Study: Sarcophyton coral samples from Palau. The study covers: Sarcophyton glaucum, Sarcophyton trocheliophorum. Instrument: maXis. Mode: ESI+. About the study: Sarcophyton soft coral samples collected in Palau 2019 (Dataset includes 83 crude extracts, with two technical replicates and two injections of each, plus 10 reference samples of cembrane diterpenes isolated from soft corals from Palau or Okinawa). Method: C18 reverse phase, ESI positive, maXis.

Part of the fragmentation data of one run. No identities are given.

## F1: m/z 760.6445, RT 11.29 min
760.6439	999
196.0745	210
757.6005	110
758.6087	93
101.0397	52
197.0802	35
371.2437	34
757.6999	23
377.2202	22
349.1893	21
331.1788	16
559.5128	16
203.1605	15
389.2621	14
83.0520	13
375.2416	13
183.0797	13
226.9355	13

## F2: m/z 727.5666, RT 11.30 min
727.5668	999
685.4380	935
319.1775	722
686.4398	415
320.1841	87
724.6403	85
687.4487	84
317.1968	69
725.6025	67
724.5884	62
725.5592	56
342.2043	38
341.1990	29

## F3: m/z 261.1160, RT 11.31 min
261.1174	999
170.9753	59
186.0286	59
74.9020	57
147.0561	55
259.0961	53

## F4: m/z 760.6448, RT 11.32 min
760.6448	999
196.0748	283
757.6105	118
101.0404	86
758.6060	79
197.0782	45
377.2233	43
371.2440	35
349.1935	34
375.2479	32
383.3669	31
389.2575	29
161.1119	24
201.1465	22
504.4020	22
697.6399	20
197.0598	20
195.0794	19

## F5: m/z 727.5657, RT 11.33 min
685.4358	999
727.5674	997
319.1769	619
686.4433	473
320.1802	166
725.5763	85
687.4432	81
724.5712	60
317.1973	58
725.6337	51
724.6403	47
331.1772	38
341.1957	37
381.3487	34
161.1095	31
333.1961	31

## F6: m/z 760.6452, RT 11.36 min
760.6476	999
196.0752	277
757.6024	217
758.6193	127
101.0412	55
697.6529	42
311.2660	41
295.1429	36
383.3623	36
504.4035	33
349.1913	30
375.2397	29
265.0930	27
223.0790	25
351.1732	24
97.0723	23
739.5917	23
181.0628	23

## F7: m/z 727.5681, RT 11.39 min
685.4357	999
727.5656	674
319.1772	440
686.4404	424
687.4451	154
725.5804	126
317.2011	111
320.1824	88
383.3544	56
724.6358	53
725.6445	53
147.0926	48
318.2031	47
331.1783	40
158.9419	40
342.2022	39
724.5845	36
381.3406	35

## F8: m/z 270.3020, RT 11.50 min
270.3007	999
186.2012	304
226.2353	134
187.2063	60
102.0969	45
268.2509	25
114.1004	22
184.1870	21
85.0667	20
230.1257	16
204.0454	15

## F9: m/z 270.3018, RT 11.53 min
270.3016	999
186.2018	355
226.2349	89
184.1847	33
204.0379	27
83.0512	25
85.0682	21
93.0369	17
175.0899	17
187.2049	14

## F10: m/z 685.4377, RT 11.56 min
685.4373	999
682.5999	112
683.6266	82
209.0608	37
683.3568	25
343.2140	21
84.9951	21
181.0609	17
197.0569	17
283.2310	16
237.0948	16
683.4919	16
165.0331	15
139.0102	14
207.0762	14
499.2764	14
381.1745	14
682.2715	13

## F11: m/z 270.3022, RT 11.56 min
270.3020	999
186.2014	264
226.2353	127
184.1838	41
158.1676	30
187.2054	24
227.2355	20
230.1224	19
83.0515	19
268.2484	18
121.0704	17
69.0332	16
111.0859	15
102.0995	14

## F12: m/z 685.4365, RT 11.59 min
685.4384	999
682.6036	107
683.6085	84
123.0157	35
437.1753	26
683.3881	23
179.0850	20
277.0879	20
308.1382	18
237.0919	18
682.3029	17
235.1146	16
251.1082	16
183.0416	16
137.0327	15
193.0648	15
341.1499	14
636.5818	14

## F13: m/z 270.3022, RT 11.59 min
270.3020	999
186.2012	274
226.2365	69
102.0972	51
204.0429	48
187.2032	46
254.2342	32
97.0715	28
227.2377	28
268.2515	17
230.1276	15
135.9470	13

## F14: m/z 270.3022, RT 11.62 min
270.3009	999
186.2002	243
226.2381	112
187.2062	48
230.1245	34
102.0959	24
184.1871	23
148.0682	20
204.0377	20
111.0870	18
268.2490	18
254.2339	17
212.2197	15

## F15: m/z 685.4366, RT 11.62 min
685.4361	999
683.6166	124
682.6014	100
195.0802	33
123.0138	33
237.0966	27
179.0451	26
381.1796	26
277.0898	25
636.5635	24
181.0628	22
341.1404	20
211.0759	20
337.1617	20
369.1880	20
193.0648	19
437.1885	19
309.1228	18

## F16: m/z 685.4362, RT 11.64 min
685.4359	999
683.6334	102
682.5933	92
683.6039	84
323.1359	26
309.1610	25
636.5828	22
109.0703	19
221.0976	19
325.1468	18
369.1806	18
211.0800	18
107.0579	18
297.1224	18
427.2390	18
84.9943	17
253.1253	17
683.4429	17

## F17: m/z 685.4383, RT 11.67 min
685.4363	999
682.5975	65
683.6165	59
683.3660	36
325.1548	23
351.1672	23
197.0564	22
636.5793	22
90.9452	21
267.1095	20
223.0763	20
343.2128	20
158.9443	20
367.1601	19
293.1205	17
237.0946	17
319.1824	17
295.1081	17

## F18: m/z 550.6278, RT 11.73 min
550.6273	999
296.3192	74
298.3378	37
237.0931	20
534.5931	17
209.0630	15
547.3574	13
295.1002	12
547.3212	11
181.0640	11
205.1038	11
151.0481	11
195.0804	10
205.0630	10
403.2756	10
548.6198	10
351.1711	10
295.1411	10

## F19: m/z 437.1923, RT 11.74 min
437.1903	999
435.2342	199
123.0145	195
179.0469	130
267.1058	119
435.1914	112
379.1952	108
251.1089	92
209.0613	76
124.0192	74
181.0661	71
237.0962	69
279.1392	69
121.0340	68
223.0793	68
377.2220	56
367.2379	56
265.0905	55

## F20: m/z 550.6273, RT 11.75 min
550.6274	999
296.3196	99
298.3362	45
177.0690	17
297.3239	17
237.0928	16
193.0623	15
279.1067	13
181.0628	13
321.1556	12
300.3165	12
195.0797	11
307.1401	11
534.5979	10
363.1702	9
491.2305	9
547.4054	9
123.0099	9

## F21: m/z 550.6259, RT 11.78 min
550.6274	999
296.3201	59
298.3349	29
137.0325	20
548.3317	15
534.6010	15
307.1432	14
297.3232	13
547.3333	11
381.1476	11
295.1389	10
179.0457	10
548.2974	9
491.2570	9
351.2065	9
295.1033	9
363.1658	9
487.3715	8

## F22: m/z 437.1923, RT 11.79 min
437.1901	999
209.0605	222
435.2316	166
435.1867	114
207.0821	107
263.1188	92
277.1275	80
237.0903	77
435.3026	76
369.1925	75
195.0449	73
349.1492	72
377.1849	70
267.1051	69
295.1446	69
197.0612	63
223.0754	62
263.1572	59

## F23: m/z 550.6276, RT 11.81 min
550.6262	999
296.3186	60
298.3340	29
191.0469	16
349.1504	13
249.0933	12
209.0609	12
221.0956	12
547.3774	11
279.1115	10
207.0793	10
226.9365	10
534.5936	10
235.1119	9
197.0561	9
323.1360	9
163.0512	9
193.0647	9

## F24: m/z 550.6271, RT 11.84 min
550.6264	999
296.3223	66
547.3081	19
193.0650	18
251.0751	17
351.1735	16
293.1205	15
209.0635	15
299.3395	15
265.0899	15
298.3342	14
123.0114	13
158.9402	11
335.1829	11
548.2966	11
300.3130	11
309.1565	10
297.3187	9

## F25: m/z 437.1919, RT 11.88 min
437.1887	999
435.2261	157
435.1906	121
209.0591	112
179.0809	91
177.0671	78
434.2505	78
123.0138	76
251.0691	74
371.2125	69
349.1936	65
379.2117	65
265.1299	63
267.1121	60
435.3016	60
303.1141	57
223.0774	54
263.1140	53

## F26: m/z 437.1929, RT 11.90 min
437.1887	999
435.2281	187
209.0599	118
435.1772	118
434.2404	110
195.0768	107
73.8878	106
123.0152	95
323.1358	89
134.9753	87
251.1093	86
177.0645	82
317.1636	82
237.0982	81
203.0859	80
235.1137	80
207.0415	71
351.1597	71

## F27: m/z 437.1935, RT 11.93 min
435.2208	999
267.1093	585
434.2065	508
123.0137	471
375.2017	451
251.1090	447
279.1447	434
277.1668	424
237.0962	400
209.0666	390
179.0463	380
181.0609	373
299.1088	350
307.1417	350
155.0424	346
379.1539	340
193.0623	336
335.1846	336

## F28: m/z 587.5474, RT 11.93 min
587.5475	999
181.0655	49
585.5282	49
123.0126	47
158.9401	45
291.1440	26
209.0620	24
584.2817	24
585.4811	24
221.0940	22
267.1009	20
585.2953	20
137.0295	19
223.0762	18
212.9948	18
341.1487	18
267.1466	17
200.9298	16

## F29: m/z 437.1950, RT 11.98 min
123.0140	999
223.0756	766
435.1838	545
209.0602	530
435.2646	457
249.0592	411
267.1096	352
205.0633	346
435.2180	338
379.1600	332
379.1983	332
265.1248	329
351.1688	324
191.0870	321
321.1284	321
375.2047	321
195.0774	306
235.1145	304

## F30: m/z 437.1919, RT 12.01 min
437.1910	999
249.0933	164
435.2221	140
237.0927	97
123.0143	79
369.1920	68
303.1094	65
347.1718	63
163.0496	56
377.1853	54
293.1206	53
263.1139	51
379.1614	49
193.0673	49
379.2103	49
321.1123	48
181.0623	48
435.2780	48

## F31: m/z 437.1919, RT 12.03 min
437.1888	999
435.2264	132
349.1544	111
193.0597	92
235.1123	87
207.0800	84
281.1221	84
209.0611	80
267.1057	75
347.1791	73
351.2108	72
263.0760	71
435.1740	70
435.2901	70
179.0856	68
435.2618	67
123.0141	66
251.1092	66

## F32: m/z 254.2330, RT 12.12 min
212.2201	999
254.2351	123
210.2044	113
213.2228	111
95.0550	95
109.0772	82
83.0517	73
179.0434	58
195.0774	56
169.0532	52
104.0298	50

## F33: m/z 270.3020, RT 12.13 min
270.3021	999
186.2015	393
226.2370	129
184.1881	39
187.2059	37
227.2392	32
268.2559	23
97.0704	22
158.1670	20
102.0945	20
230.1260	19
148.0620	18
254.2327	18
100.0819	17
231.0992	13
149.0448	13
256.2532	12

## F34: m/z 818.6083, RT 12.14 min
759.5317	999
818.6045	774
760.5374	560
146.9580	373
635.5366	306
636.5388	152
613.5572	141
761.5403	113
815.6570	105
614.5616	82
816.6773	69
184.0529	62
637.5485	36
200.9339	33
224.1854	30

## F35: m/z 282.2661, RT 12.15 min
240.2525	999
282.2642	296
241.2566	208
95.0548	91
83.0517	80
109.0714	77
97.0699	74
151.1278	71
84.0556	48
186.2006	47
153.1388	41
139.1202	40
156.1524	34
243.1152	34
165.1402	34
90.9454	33

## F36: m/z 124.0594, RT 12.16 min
124.0592	999
83.0265	284
122.0657	134
64.8894	70
62.8912	61
107.0272	58
107.0431	50

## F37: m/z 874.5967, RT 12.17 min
207.9796	999
874.5978	415
667.6035	254
668.6070	137
787.5639	126
788.5681	85
120.9384	74
689.5871	73
669.6154	37
690.5894	35
208.9818	31
872.5784	31

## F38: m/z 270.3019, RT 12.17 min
270.3020	999
186.2015	290
226.2361	126
187.2059	39
230.1212	25
184.1844	25
102.0968	22
227.2418	22
268.2514	20
148.0624	18
83.0528	17
128.1164	14
231.1071	14
158.1663	14

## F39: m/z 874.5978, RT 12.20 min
207.9799	999
874.5982	374
667.6039	240
226.9341	133
668.6041	94
787.5620	93
689.5870	81
788.5673	72
120.9375	55
362.9204	39
690.5840	37
208.9837	37
430.9069	33
669.6119	32
158.9406	32

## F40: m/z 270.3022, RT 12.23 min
270.3019	999
186.2016	388
226.2360	289
227.2403	71
187.2057	52
268.2497	50
148.0632	42
230.1270	34
102.0976	33
124.0605	27
69.0341	24
100.0798	23
156.1525	22
97.0702	20
184.1849	19
83.0515	18
172.0661	18
142.1357	16

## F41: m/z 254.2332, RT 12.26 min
212.2196	999
254.2350	301
115.9366	218
213.2250	163
172.0659	74
133.9477	72
210.8656	67
169.8583	66
210.2019	57
215.8728	55
83.0491	50
228.8758	50
114.0998	44
152.9110	43
246.8874	42
230.8562	41
69.0344	40
156.1536	40

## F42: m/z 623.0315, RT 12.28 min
623.0318	999
540.0048	837
477.9856	319
558.0147	265
393.9643	185
475.9897	156
455.9834	140
415.9661	114
413.9700	99
541.0040	96
351.9515	90
331.9445	82
289.9311	77
457.9801	47
478.9904	39
395.9591	39
291.9264	39
373.9574	38

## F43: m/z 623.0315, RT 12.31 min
623.0319	999
540.0043	749
477.9861	273
558.0156	220
393.9645	153
475.9911	151
455.9828	133
413.9711	100
415.9679	90
541.0080	72
351.9519	69
331.9424	65
289.9320	49
457.9777	40
290.9166	40

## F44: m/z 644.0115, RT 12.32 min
644.0096	999
250.9258	293
214.8990	193
232.9108	189
144.9685	100
354.8885	82
448.8269	75
268.9337	74
224.9220	68
318.8654	66
520.4946	60
440.8479	59
503.5027	57
162.8937	56
262.2397	54
292.9416	54
188.8986	54
251.9299	54

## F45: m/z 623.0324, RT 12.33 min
623.0324	999
540.0043	697
477.9855	287
558.0168	250
475.9904	155
393.9639	150
455.9814	132
415.9658	104
541.0077	97
413.9718	84
331.9454	76
351.9511	62
289.9315	48
457.9794	47
269.9223	35
291.9275	35

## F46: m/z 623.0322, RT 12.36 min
623.0321	999
540.0043	828
477.9864	284
558.0142	271
393.9635	172
475.9886	159
455.9842	149
415.9671	109
541.0065	89
413.9710	88
331.9448	76
351.9513	73
457.9797	55
559.0172	40
269.9231	39
289.9317	37

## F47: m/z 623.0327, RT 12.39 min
623.0314	999
540.0046	731
477.9861	268
558.0161	252
475.9898	147
393.9637	145
455.9822	130
413.9709	97
415.9656	93
541.0065	82
331.9437	76
351.9523	49
289.9317	46
457.9802	39
290.9155	35
478.9805	33
